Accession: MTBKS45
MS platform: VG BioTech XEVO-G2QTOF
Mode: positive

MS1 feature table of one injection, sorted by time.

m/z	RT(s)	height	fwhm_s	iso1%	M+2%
158.004	244	3.6e2	1	-	-
219.101	244	5.8e2	4	-	-
219.105	244	3.8e2	1	-	-
207.069	244	3.1e2	1	-	-
112.017	244	3.0e2	1	-	-
199.988	244	3.0e2	5	-	-
156.969	244	2.7e2	1	-	-
208.143	244	2.7e2	1	-	-
206.081	245	4.8e2	1	-	-
158.003	245	4.6e2	5	-	-
130.967	246	5.2e2	5	-	-
182.987	246	4.0e2	3	-	-
141.958	247	3.9e2	4	-	-
199.985	247	3.0e2	1	-	-
182.983	247	3.9e2	4	-	-
159.966	247	2.8e2	2	-	-
374.145	248	3.5e2	3	-	-
374.141	248	4.3e2	1	-	-
128.951	248	2.8e2	5	-	-
113.964	248	3.2e2	2	-	-
130.966	249	4.2e2	2	-	-
355.116	249	5.2e2	1	-	-
237.113	249	3.9e2	2	-	-
171.993	250	2.9e2	1	-	-
355.119	250	4.0e2	1	-	-
141.960	250	3.0e2	1	-	-
154.991	250	2.9e2	5	-	-
199.989	250	2.9e2	2	-	-
128.950	250	2.8e2	2	-	-
197.118	250	3.2e2	1	-	-
130.969	251	3.5e2	1	-	-
112.020	251	3.4e2	1	-	-
436.179	251	3.5e2	1	-	-
207.139	251	5.1e2	3	-	-
186.959	251	6.4e2	1	-	-
141.961	252	4.2e2	1	-	-
158.004	252	3.5e2	2	-	-
457.112	252	4.1e2	2	-	-
208.067	252	2.8e2	1	-	-
208.071	252	4.6e2	1	-	-
355.118	252	4.4e2	1	-	-
224.068	252	3.2e2	2	-	-
184.985	252	2.7e2	0	-	-
130.966	253	4.2e2	2	-	-
325.107	253	3.1e2	2	23	-
141.957	253	3.4e2	2	-	-
182.988	253	3.0e2	1	-	-
512.204	253	3.1e2	1	-	-
353.169	253	5.2e2	2	-	-
209.155	254	3.6e2	1	-	-
351.015	254	2.8e2	1	-	-
703.137	254	3.2e2	1	-	-
188.112	254	2.8e2	2	-	-
380.048	254	4.6e2	1	-	-
734.076	254	3.7e2	1	-	-
436.039	254	3.4e2	1	-	-
226.083	254	3.7e2	1	-	-
324.081	254	3.1e2	1	-	-
147.044	254	4.2e2	1	-	-
386.149	254	3.4e2	2	-	-
231.975	254	3.1e2	1	-	-
1076.162	254	4.6e2	1	-	-
342.085	254	4.5e2	1	-	-
395.007	254	4.3e2	1	-	-
383.112	254	4.2e2	1	-	-
719.138	254	3.0e2	1	69	-
209.045	254	2.8e2	3	-	-
721.260	254	2.7e2	1	-	-
527.103	255	3.4e2	1	-	-
737.082	255	3.1e2	2	-	-
736.095	255	2.8e2	1	-	-
1415.247	255	4.4e2	2	-	-
391.066	255	3.3e2	1	-	-
681.165	255	3.0e2	1	-	-
1074.166	255	3.7e2	2	-	-
736.083	255	3.9e2	3	-	-
545.124	255	3.3e2	1	-	-
350.011	255	5.0e2	1	34	-
734.085	255	2.7e2	1	-	-
1077.172	255	2.7e2	1	-	-
355.066	255	2.7e2	2	-	-
1075.145	255	6.0e2	1	-	-
386.142	255	4.7e2	2	-	-
545.134	255	4.6e2	0	-	-
703.145	255	3.2e2	1	-	-
737.092	255	3.2e2	1	-	-
633.112	255	3.4e2	2	-	-
381.043	255	2.9e2	1	-	-
331.116	256	6.4e2	2	-	-
680.167	256	2.8e2	1	64	50
339.074	256	6.0e2	3	-	-
176.044	256	5.4e2	2	-	-
392.043	256	4.9e2	4	-	-
350.006	256	3.8e2	1	34	-
518.135	256	3.3e2	1	-	-
363.064	256	2.7e2	1	-	-
436.034	256	5.4e2	1	-	-
719.134	256	3.3e2	1	-	-
226.081	256	4.6e2	1	-	-
355.063	256	3.1e2	1	-	-
342.094	256	2.8e2	1	-	-
464.208	256	5.8e2	1	30	-
229.975	256	4.5e2	0	-	-
158.005	256	3.3e2	1	-	-
719.108	256	3.0e2	1	-	-
342.085	256	2.7e2	1	-	-
649.127	257	5.0e2	3	-	-
437.183	257	3.1e2	1	-	-
358.120	257	3.4e2	0	-	-
573.273	257	3.4e2	1	-	-
379.096	257	5.9e2	3	-	-
441.136	257	5.4e2	2	-	-
436.171	257	3.4e2	1	-	-
679.144	257	4.0e2	1	-	-
425.159	257	3.4e2	2	-	-
179.067	257	3.3e2	1	-	-
513.106	257	3.9e2	1	-	-
450.198	257	2.6e2	0	-	-
182.985	258	4.0e2	2	-	-
470.186	258	3.8e2	1	-	-
573.269	258	3.4e2	1	-	-
130.966	258	4.3e2	2	-	-
199.989	258	3.7e2	0	-	-
207.135	258	4.7e2	2	-	-
679.153	258	4.2e2	1	-	-
147.046	258	2.8e2	1	-	-
734.074	258	2.7e2	1	-	-
379.101	258	3.7e2	1	-	-
331.122	259	4.7e2	1	-	-
473.201	259	2.9e2	2	-	-
545.130	259	2.7e2	1	-	-
363.066	259	5.5e2	1	-	-
436.029	259	5.2e2	2	-	-
147.044	259	2.6e2	1	-	-
679.141	259	3.7e2	1	-	-
698.191	259	2.9e2	1	-	-
395.006	259	5.3e2	3	36	-
229.975	259	4.9e2	1	-	-
279.096	259	2.8e2	1	-	-
207.140	259	4.5e2	3	-	-
649.128	259	5.1e2	1	-	-
372.128	259	4.8e2	1	-	-
339.070	259	6.4e2	2	-	-
207.144	259	3.4e2	1	-	-
719.123	259	4.1e2	2	19	-
698.197	259	3.6e2	1	28	-
719.114	259	2.6e2	1	-	-
359.117	260	5.1e2	2	-	-
331.116	260	3.2e2	2	-	-
163.039	260	3.2e2	1	-	-
397.004	260	3.1e2	1	-	-
513.103	260	2.9e2	1	-	-
386.146	260	6.0e2	2	-	-
518.139	260	3.5e2	1	-	-
207.136	260	2.8e2	1	-	-
436.036	260	4.5e2	1	-	-
372.124	260	3.1e2	1	-	-
649.129	260	2.9e2	2	-	-
469.128	261	4.5e2	1	-	-
383.114	261	4.4e2	2	-	-
279.096	261	2.6e2	1	-	-
395.013	261	3.3e2	1	-	-
130.964	261	2.8e2	1	-	-
435.030	261	5.7e2	1	-	-
209.069	261	3.4e2	1	-	-
469.123	261	3.1e2	1	-	-
175.043	261	6.2e2	1	-	-
517.131	262	4.8e2	1	-	-
112.017	262	3.7e2	1	-	-
436.032	262	2.9e2	1	-	-
358.110	262	4.4e2	1	-	-
305.148	262	2.8e2	1	-	-
648.131	262	6.2e2	1	-	-
113.964	262	3.0e2	1	-	-
379.040	263	5.2e2	1	-	-
128.951	263	3.2e2	3	-	-
175.041	263	2.8e2	1	-	-
331.128	263	2.7e2	0	-	-
469.186	264	3.9e2	1	-	-
182.986	264	3.6e2	4	-	-
141.957	264	3.6e2	1	-	-
648.129	264	6.1e2	3	-	-
158.001	265	2.7e2	1	-	-
112.019	265	3.4e2	3	-	-
648.146	265	2.9e2	1	-	-
340.083	265	4.8e2	1	-	-
159.969	265	3.0e2	1	-	-
141.959	266	3.7e2	1	-	-
199.989	266	3.0e2	3	-	-
128.951	266	3.9e2	1	-	-
113.963	266	3.4e2	1	-	-
217.113	266	4.3e2	1	-	-
191.034	267	2.8e2	1	-	-
559.203	267	5.8e2	2	-	-
317.049	267	5.1e2	2	-	-
648.129	267	4.0e2	1	-	-
133.102	267	5.6e2	2	-	-
217.104	267	4.4e2	1	-	-
231.049	267	3.0e2	1	-	-
597.157	268	3.8e2	1	-	-
